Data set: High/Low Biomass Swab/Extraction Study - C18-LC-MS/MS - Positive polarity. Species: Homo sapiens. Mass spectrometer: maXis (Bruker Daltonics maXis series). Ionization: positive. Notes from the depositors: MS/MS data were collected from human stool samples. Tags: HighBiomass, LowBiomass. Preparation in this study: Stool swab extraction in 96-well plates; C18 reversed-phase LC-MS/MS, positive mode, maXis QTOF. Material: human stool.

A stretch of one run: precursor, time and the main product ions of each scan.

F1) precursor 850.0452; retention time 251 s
# large [>10%]
236.9588 237.9412 299.9223 338.0789 415.7968 442.0015 479.8242 543.9550 572.1902 572.9133 576.2923 607.6890 656.5824 695.9918 726.5048 767.3348 807.9948 850.0514

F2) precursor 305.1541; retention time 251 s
# large [>10%]
84.9593 132.9777 137.0108 172.9584 200.9610 213.1208 222.0031 244.9413 250.1496 258.0694 258.1013 263.0018 265.0597 267.0541 279.8922 293.9957 303.1577 305.1530

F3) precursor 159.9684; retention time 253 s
# large [>10%]
78.9575 101.9497 113.9680 129.0409 139.0711 140.9933 141.0925 141.9581 144.0045

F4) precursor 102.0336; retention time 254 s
# large [>10%]
79.0191 84.9630 88.0229 91.0310 97.0298 99.0260
# small [<10%]
89.0257 91.0538 92.0392 96.8793

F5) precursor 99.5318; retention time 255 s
# large [>10%]
79.0159 87.0059 88.0240 90.9495 97.0289

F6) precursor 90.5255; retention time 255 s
# large [>10%]
79.0182 81.0363 87.0061 88.0235

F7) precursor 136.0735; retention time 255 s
# large [>10%]
104.0280 115.0446 117.9566 124.0337 125.0543 126.0434 136.0718
# small [<10%]
113.9595

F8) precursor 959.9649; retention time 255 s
# large [>10%]
191.1763 213.0396 215.0991 331.1870 343.1205 553.0680 624.7554 664.9384 692.1473 721.6259 727.4001 780.8874 808.8118 850.4060 914.9632 958.0186 958.4370 959.9584

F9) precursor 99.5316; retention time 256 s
# large [>10%]
79.0176 82.0165 88.0239 97.0282

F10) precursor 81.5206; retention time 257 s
# large [>10%]
79.3272

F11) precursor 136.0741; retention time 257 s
# large [>10%]
99.9840 104.0259 118.9671 124.0536 126.0457 127.0476 136.0749

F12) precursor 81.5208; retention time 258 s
# large [>10%]
79.0191

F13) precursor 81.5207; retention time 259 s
# large [>10%]
79.0177

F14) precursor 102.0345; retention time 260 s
# large [>10%]
75.9880 79.0164 80.0763 81.1115 84.9605 88.0232 89.0251 91.0424 99.0261 100.0277
# small [<10%]
89.9888

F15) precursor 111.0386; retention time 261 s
# large [>10%]
79.0159 87.0058 88.0054 88.0240 90.0060 91.0292 96.0124 97.0311 99.0143
# small [<10%]
99.8648 100.9386

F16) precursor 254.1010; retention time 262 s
# large [>10%]
133.0901 150.0121 153.0517 153.9755 169.0897 172.0976 173.1008 175.0356 176.8870 181.1565 194.9972 196.1232 213.9752 215.0351 230.0827 232.0198 242.1305 254.0994

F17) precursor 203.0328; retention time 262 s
# large [>10%]
88.0735 97.9890 101.0605 101.9498 112.0343 143.9997 144.9994 157.9781 160.9684 161.0062 162.0128 163.0053 170.0269 176.1210 179.0513 181.0147 186.0080 197.9735

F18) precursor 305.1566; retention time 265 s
# large [>10%]
82.9392 134.9614 137.1343 151.9812 158.9942 160.9885 178.9502 188.0145 191.0197 199.0632 204.0279 209.0826 220.0730 264.0703 265.0663 279.9689 303.1510 305.1542

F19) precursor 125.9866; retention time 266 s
# large [>10%]
84.9600 85.0767 93.9874 97.0438 101.9900 103.0206 105.0362 107.0591 112.0553 115.0461 124.0492 125.9877

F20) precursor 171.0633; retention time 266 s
# large [>10%]
86.0588 92.0812 98.0078 109.9606 110.8505 119.0106 128.9800 129.9935 144.0624 147.9953 149.9414 150.0218 158.0680 162.0143 167.0432 171.0637

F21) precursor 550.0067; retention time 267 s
# large [>10%]
100.0755 115.9720 131.1567 236.9579 254.8538 277.9234 289.0331 300.9258 303.8091 337.0992 385.1586 387.0338 393.3449 426.5113 436.9544 510.5471 526.9888 527.4886

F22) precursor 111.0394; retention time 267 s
# large [>10%]
79.0170 82.0255 87.0049 88.0082 88.0240 96.0107 97.0105 97.0292 97.0653 98.0255 99.0141 100.0337 107.0405
# small [<10%]
88.9264 99.1230

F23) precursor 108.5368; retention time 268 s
# large [>10%]
88.0194 97.0295 98.5121 100.5175 106.5372
# small [<10%]
97.5144 98.5577 106.6254

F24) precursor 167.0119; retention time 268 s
# large [>10%]
84.9598 85.1152 102.9701 105.9650 107.0467 108.0426 123.9164 124.0870 125.9875 126.9961 132.0714 142.9786 144.0004 145.0204 149.9512 154.0421 162.0099 164.0120

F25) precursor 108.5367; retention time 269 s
# large [>10%]
78.0011 87.0044 88.0231 96.1059 98.0117 98.9964 106.0452

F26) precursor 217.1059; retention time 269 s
# large [>10%]
97.9940 115.0104 133.0717 153.0934 155.0727 157.0772 158.0805 158.1505 163.1322 163.1703 175.9943 194.0376 195.0526 199.1388 204.0506 205.1398 213.0628 217.1046

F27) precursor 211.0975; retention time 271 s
# large [>10%]
91.0538 95.0854 105.0360 106.0411 109.0638 109.0991 123.1187 125.9858 130.0861 149.0607 153.0935 166.1117 170.0631 174.0086 181.0387 187.1268 209.0970 211.0942

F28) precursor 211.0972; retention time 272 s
# large [>10%]
87.0428 97.9921 105.0344 125.9832 130.0836 142.0957 146.9957 149.0580 160.9885 179.0008 185.0277 187.9873 193.1191 194.1042 195.1304
# small [<10%]
195.0832

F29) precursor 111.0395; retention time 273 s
# large [>10%]
77.9983 79.0194 87.0051 88.0063 88.0213 90.0090 97.0282 99.0115 100.0079 100.0218 100.0397 102.0361 105.9490 106.0309 109.0181
# small [<10%]
90.9438

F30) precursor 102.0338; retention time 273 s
# large [>10%]
78.0363 79.0174 80.0194 88.0239 97.0292 100.0337
# small [<10%]
75.0084 78.9063 80.0371 82.0237 84.9594 91.0254 95.8585 96.9948 97.1319 98.0098 98.0255

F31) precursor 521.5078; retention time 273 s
# large [>10%]
158.1030 206.0920 247.9283 255.0601 280.9511 313.0864 371.4506 380.9444 385.9550 416.4703 438.0730 455.8733 479.6546 485.0078 496.8664 498.4901 507.5058 507.9836

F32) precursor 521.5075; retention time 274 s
# large [>10%]
100.9844 233.0777 272.8291 291.8824 399.8934 401.1627 453.9350 454.9946 456.2380 460.0126 460.2557 461.1433 473.0974 489.5102 498.4925 498.9864 507.5019 508.0026

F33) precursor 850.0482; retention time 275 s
# large [>10%]
308.1245 311.2139 312.0597 320.9090 363.8603 414.8688 434.0621 447.1534 507.9488 529.0946 601.1049 632.8064 675.9844 711.8582 719.2613 761.7601 807.9950 850.0460

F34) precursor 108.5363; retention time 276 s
# large [>10%]
82.9934 87.0075 87.0316 87.0946 88.0360 90.9475 97.0315 107.0342

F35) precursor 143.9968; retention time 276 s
# large [>10%]
81.0702 84.9594 97.9900 104.0093 105.0361 120.0189 121.9565 122.0181 125.0964 125.9856 130.0931 131.9593 141.9746 144.0001

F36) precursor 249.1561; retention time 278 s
# large [>10%]
136.0734 144.9776 151.1439 170.0526 175.1038 207.0262 208.8554 212.0511 212.9844 225.0170 225.9783 227.0076 232.9320 245.2587
# small [<10%]
138.1535

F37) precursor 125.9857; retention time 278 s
# large [>10%]
74.9516 81.9624 84.9596 84.9813 97.0260 102.9741 106.9603 110.9970 114.9699 115.0445 124.0513

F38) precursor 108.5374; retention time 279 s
# large [>10%]
87.0012 87.0150 95.0311 96.0065 98.0137 106.0350

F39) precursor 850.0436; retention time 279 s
# large [>10%]
182.9296 218.9271 228.9049 261.0420 299.1969 304.9398 339.1766 433.0027 446.7292 483.5901 565.7739 579.2411 696.0129 698.9271 758.7183 759.4578 807.9893 850.0477

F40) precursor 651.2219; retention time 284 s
# large [>10%]
250.9836 337.1062 339.1123 346.9910 357.9647 429.0278 441.8680 465.4874 477.3062 513.2054 528.5327 540.0861 559.5253 562.6476 566.8480 588.9568 594.5768 642.5519

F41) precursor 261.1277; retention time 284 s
# large [>10%]
113.0804 130.9791 136.0746 144.0002 161.1297 162.0091 175.0144 178.9953 198.8920 204.1357 205.1027 221.0414 234.1535 238.9020 258.9709
# small [<10%]
96.0084

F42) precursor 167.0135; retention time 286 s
# large [>10%]
84.9626 92.9551 97.9900 110.9656 117.0298 124.0912 125.0898 125.9863 127.0005 143.9940 145.0019 150.0947 155.0479 162.0116 164.0348
# small [<10%]
155.1172

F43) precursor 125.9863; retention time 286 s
# large [>10%]
84.9579 97.9881 102.9713 108.9620 115.0475 124.0402 125.9898

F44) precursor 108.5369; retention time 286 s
# large [>10%]
86.0052 97.0271 97.9920 98.0609 100.1231

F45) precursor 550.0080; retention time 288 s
# large [>10%]
115.9613 170.9457 293.9411 313.1973 321.9195 337.1064 343.2419 354.9390 359.2483 391.9066 424.8619 451.9464 454.9565 483.0216 510.0013 526.9919 527.9958 531.5121

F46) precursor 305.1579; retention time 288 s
# large [>10%]
121.0471 145.9848 168.8699 176.8868 186.1190 206.0262 220.0654 230.0733 238.0791 247.0742 263.0114 263.1114 265.0370 283.0710 288.0399 294.0468 295.1866 305.1575

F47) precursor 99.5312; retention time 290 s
# large [>10%]
79.0153 79.1059 80.0193 87.0038 88.0220 97.0291 98.0195

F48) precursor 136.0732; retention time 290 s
# large [>10%]
112.0257 123.9981 136.0763

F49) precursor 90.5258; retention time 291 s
# large [>10%]
76.9389 79.0200 87.0001 88.0224 89.0238
# small [<10%]
79.0741 87.0353

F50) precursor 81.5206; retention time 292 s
# large [>10%]
79.0168 79.2050 79.6551 79.8415

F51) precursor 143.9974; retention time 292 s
# large [>10%]
84.9620 97.9939 101.0703 101.9497 104.0109 105.0381 113.0423 121.9656 122.0198 125.9831 133.0578 138.0063 143.9969

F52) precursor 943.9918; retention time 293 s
# large [>10%]
95.0117 142.0268 159.0243 203.1853 267.1061 344.0085 372.2172 390.8998 405.1309 422.1821 492.9960 495.0110 579.1500 606.4252 659.8980 804.8810 861.0082 943.9957

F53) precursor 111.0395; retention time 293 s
# large [>10%]
79.0158 85.9426 87.0050 88.0225 96.0114 97.0281 99.0120 109.0056
# small [<10%]
88.0716

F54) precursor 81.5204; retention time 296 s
# large [>10%]
79.0180

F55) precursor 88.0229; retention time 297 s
# large [>10%]
87.0075 88.0225 88.1089

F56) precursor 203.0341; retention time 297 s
# large [>10%]
102.0662 130.0819 133.9791 137.1342 142.9738 143.9919 144.0145 145.0160 160.9858 162.0098 162.9950 168.0854 169.9853 178.9580 178.9783 179.0644 181.0038 197.9901

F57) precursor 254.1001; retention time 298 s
# large [>10%]
87.0439 111.1143 134.9451 158.0278 159.0216 160.0085 165.0217 170.9820 172.0989 191.0552 215.1893 221.1447 225.1093 239.1478 248.9214 250.9393 251.0779 254.1003

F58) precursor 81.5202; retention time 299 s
# large [>10%]
79.0180 79.2577 79.5203

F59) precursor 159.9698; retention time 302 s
# large [>10%]
84.9593 115.9526 129.0296 131.0701 141.0901 143.0927 150.0266

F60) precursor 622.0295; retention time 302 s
# large [>10%]
188.9642 252.9591 269.1407 296.2054 355.2125 365.2156 439.9140 476.1078 477.9837 507.7429 509.4646 517.7054 521.1492 586.7584 590.9896 591.9663 593.0406 622.0304

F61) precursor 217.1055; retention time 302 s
# large [>10%]
105.0301 123.0392 128.9867 133.9669 136.0583 151.9816 158.0833 171.1174 172.0966 174.9926 175.0986 182.1183 186.9935 193.0027 195.0525 196.9676 198.9817 217.1050

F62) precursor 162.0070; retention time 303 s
# large [>10%]
84.9612 97.9920 104.0097 105.0321 127.9816 137.9924 139.0477 139.9823 143.9621 143.9964 151.0316 159.0594 162.0089

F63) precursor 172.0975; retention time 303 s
# large [>10%]
84.0820 87.0428 88.0137 114.0928 130.0139 131.9297 136.9457 143.9955 149.9365 153.9556 163.0687 172.1007

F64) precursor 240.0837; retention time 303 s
# large [>10%]
87.0409 105.0362 138.0391 153.0885 158.0829 159.1020 164.0756 182.0620 197.1741 198.1049 199.9926 209.0739 215.0233 217.0279 223.1272 234.0622 240.0835

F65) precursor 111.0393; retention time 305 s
# large [>10%]
78.9929 79.0176 87.0020 88.0227 96.0085 97.0280 98.9133 99.0109 99.1092 102.9903 109.0098
# small [<10%]
99.0577

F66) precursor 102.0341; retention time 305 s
# large [>10%]
79.0173 88.0236 97.0309 100.0294
# small [<10%]
84.9612 89.0952 90.0662 94.0587 99.9621

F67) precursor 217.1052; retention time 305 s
# large [>10%]
101.0564 105.0321 148.0654 152.9533 154.9663 157.9455 159.0895 164.0960 178.9980 195.0467 197.9874 198.0378 204.0563 206.9778 211.0103 213.9664 214.0449 217.1065

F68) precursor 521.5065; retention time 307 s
# large [>10%]
214.9826 222.0121 232.8898 256.9625 270.8364 306.0136 317.8785 324.9214 354.3889 390.0946 404.6871 443.1772 470.2783 470.8260 487.2347 498.4890 507.4969 508.0050

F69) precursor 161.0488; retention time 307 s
# large [>10%]
84.9557 101.9880 106.0391 116.0041 119.9886 126.0055 127.0791 129.0568 139.0103 144.0290 146.8969 147.0471 156.0399 158.0555

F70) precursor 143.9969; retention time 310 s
# large [>10%]
84.9571 89.0576 118.0342 121.9697 122.0190 123.0480 125.0965 125.9831 132.9639 133.9768 143.9989
# small [<10%]
97.0280 141.1727

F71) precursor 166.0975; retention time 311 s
# large [>10%]
84.9605 105.0342 107.0364 121.0996 123.0480 124.0840 125.9837 126.0813 126.9983 131.0701 143.0380 143.9958 144.0909 148.0895 154.0568 162.0091 163.0255 166.0957

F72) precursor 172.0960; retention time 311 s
# large [>10%]
86.0606 93.0720 95.0814 114.0890 120.0233 131.0201 132.0050 136.8503 137.0904 138.0297 143.9215 149.9389 150.0192 153.0516 155.9702 159.0468 163.1093 172.0990

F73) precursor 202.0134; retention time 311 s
# large [>10%]
115.9590 115.9762 117.0105 139.1110 144.0089 144.1386 161.0085 161.0792 161.9787 162.0066 164.0119 178.0151 178.9926 180.0182 182.9644 183.1016 191.0388 197.8363

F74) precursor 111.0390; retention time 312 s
# large [>10%]
87.0001 88.0227 96.0096 97.0292 97.9921 99.0113 99.0498 109.0389
# small [<10%]
102.1305
